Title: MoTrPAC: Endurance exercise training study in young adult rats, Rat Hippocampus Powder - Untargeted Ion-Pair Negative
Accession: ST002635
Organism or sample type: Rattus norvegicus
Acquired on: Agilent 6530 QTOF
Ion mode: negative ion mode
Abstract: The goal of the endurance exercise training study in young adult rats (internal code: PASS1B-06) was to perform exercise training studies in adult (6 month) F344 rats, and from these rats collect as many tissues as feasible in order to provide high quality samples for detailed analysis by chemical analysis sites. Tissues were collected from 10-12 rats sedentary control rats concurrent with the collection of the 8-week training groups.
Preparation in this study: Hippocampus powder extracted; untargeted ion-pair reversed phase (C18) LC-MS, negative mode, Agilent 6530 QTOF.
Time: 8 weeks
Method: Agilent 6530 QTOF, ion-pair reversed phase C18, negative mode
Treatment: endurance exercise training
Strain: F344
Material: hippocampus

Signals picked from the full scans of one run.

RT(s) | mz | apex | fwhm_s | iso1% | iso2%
824 | 669.023 | 2.3e3 | 19 | - | -
824 | 808.055 | 2.1e3 | 18 | - | -
824 | 854.056 | 2.0e3 | 33 | - | -
824 | 728.049 | 2.0e3 | 6 | - | -
824 | 848.057 | 1.6e3 | 26 | - | -
824 | 800.054 | 1.6e3 | 21 | - | -
824 | 750.043 | 1.5e3 | 22 | - | -
824 | 846.057 | 1.5e3 | 17 | - | -
824 | 828.065 | 1.5e3 | 12 | - | -
824 | 712.044 | 1.3e3 | 17 | - | -
824 | 700.046 | 1.2e3 | 13 | - | -
824 | 985.006 | 1.1e3 | 15 | - | -
825 | 401.898 | 3.3e3 | 54 | - | -
825 | 757.524 | 3.0e3 | 8 | 50 | -
825 | 757.045 | 3.0e3 | 21 | - | -
825 | 711.025 | 2.8e3 | 12 | - | -
825 | 741.040 | 2.8e3 | 53 | 52 | 82
825 | 735.043 | 2.5e3 | 47 | - | -
825 | 762.044 | 1.8e3 | 27 | - | -
825 | 1123.003 | 1.8e3 | 21 | - | -
825 | 776.040 | 1.8e3 | 9 | - | -
825 | 692.041 | 1.7e3 | 8 | - | -
825 | 834.061 | 1.6e3 | 12 | - | -
825 | 593.020 | 1.5e3 | 15 | - | -
825 | 698.045 | 1.4e3 | 7 | - | -
825 | 917.049 | 1.3e3 | 26 | - | -
825 | 910.067 | 1.1e3 | 15 | - | -
826 | 838.543 | 4.6e3 | 8 | 57 | -
826 | 713.028 | 2.2e3 | 16 | - | -
826 | 796.496 | 2.2e3 | 6 | 42 | -
826 | 677.027 | 2.1e3 | 11 | - | -
826 | 772.051 | 2.0e3 | 24 | - | -
826 | 786.050 | 2.0e3 | 27 | - | -
826 | 817.057 | 1.9e3 | 18 | - | -
826 | 851.052 | 1.9e3 | 10 | - | -
826 | 838.055 | 1.6e3 | 37 | - | -
826 | 720.038 | 1.6e3 | 10 | - | -
826 | 880.069 | 1.4e3 | 23 | - | -
826 | 870.052 | 1.4e3 | 9 | - | -
826 | 919.065 | 1.4e3 | 10 | 92 | 77
826 | 732.041 | 1.3e3 | 23 | - | -
826 | 858.060 | 1.3e3 | 8 | - | -
826 | 682.024 | 1.3e3 | 7 | - | -
826 | 696.031 | 1.3e3 | 6 | - | -
826 | 700.032 | 1.1e3 | 13 | - | -
826 | 832.589 | 1.1e3 | 4 | - | -
827 | 525.342 | 3.4e3 | 6 | 39 | -
827 | 995.659 | 2.2e3 | 4 | 62 | -
827 | 761.046 | 2.2e3 | 10 | - | -
827 | 820.055 | 1.9e3 | 24 | - | -
827 | 717.025 | 1.8e3 | 10 | - | -
827 | 782.481 | 1.8e3 | 7 | - | -
827 | 844.075 | 1.8e3 | 7 | - | -
827 | 802.061 | 1.7e3 | 18 | - | -
827 | 835.567 | 1.7e3 | 7 | - | -
827 | 822.048 | 1.7e3 | 6 | - | -
827 | 752.044 | 1.6e3 | 41 | - | -
827 | 63.993 | 1.3e3 | 7 | - | -
827 | 884.072 | 1.3e3 | 6 | - | -
827 | 906.076 | 1.2e3 | 27 | - | -
828 | 655.009 | 2.0e3 | 8 | - | -
828 | 774.050 | 1.8e3 | 15 | - | -
828 | 832.051 | 1.5e3 | 12 | - | -
828 | 886.073 | 1.3e3 | 15 | - | -
828 | 894.074 | 1.3e3 | 19 | - | -
828 | 640.032 | 1.3e3 | 14 | - | -
828 | 662.042 | 1.2e3 | 11 | - | -
828 | 914.075 | 1.2e3 | 34 | - | -
828 | 898.068 | 1.1e3 | 22 | - | -
829 | 804.524 | 2.2e3 | 6 | - | -
829 | 748.039 | 1.9e3 | 18 | - | -
829 | 753.037 | 1.8e3 | 5 | - | -
829 | 790.047 | 1.5e3 | 8 | - | -
829 | 820.066 | 1.5e3 | 9 | - | -
829 | 643.015 | 1.4e3 | 9 | - | -
830 | 766.044 | 1.6e3 | 14 | - | -
830 | 775.039 | 1.6e3 | 13 | - | -
830 | 798.061 | 1.5e3 | 7 | - | -
830 | 882.076 | 1.5e3 | 5 | - | -
830 | 714.033 | 1.4e3 | 13 | - | -
830 | 848.071 | 1.4e3 | 20 | - | -
830 | 1029.050 | 1.0e3 | 14 | - | -
831 | 791.040 | 1.7e3 | 15 | - | -
831 | 780.042 | 1.7e3 | 13 | - | -
831 | 886.060 | 1.6e3 | 12 | - | -
831 | 776.055 | 1.6e3 | 8 | - | -
831 | 833.064 | 1.5e3 | 11 | - | -
831 | 830.065 | 1.4e3 | 14 | - | -
831 | 746.051 | 1.2e3 | 5 | - | -
831 | 692.030 | 1.2e3 | 14 | - | -
831 | 690.034 | 1.2e3 | 8 | - | -
831 | 676.032 | 1.1e3 | 9 | - | -
831 | 899.062 | 1.1e3 | 9 | - | -
832 | 287.122 | 1.6e3 | 4 | - | -
832 | 657.017 | 1.4e3 | 6 | - | -
832 | 875.059 | 1.4e3 | 12 | - | -
832 | 810.064 | 1.3e3 | 11 | - | -
832 | 951.064 | 1.1e3 | 6 | - | -
833 | 231.943 | 2.1e3 | 54 | - | -
833 | 719.033 | 1.9e3 | 16 | - | -
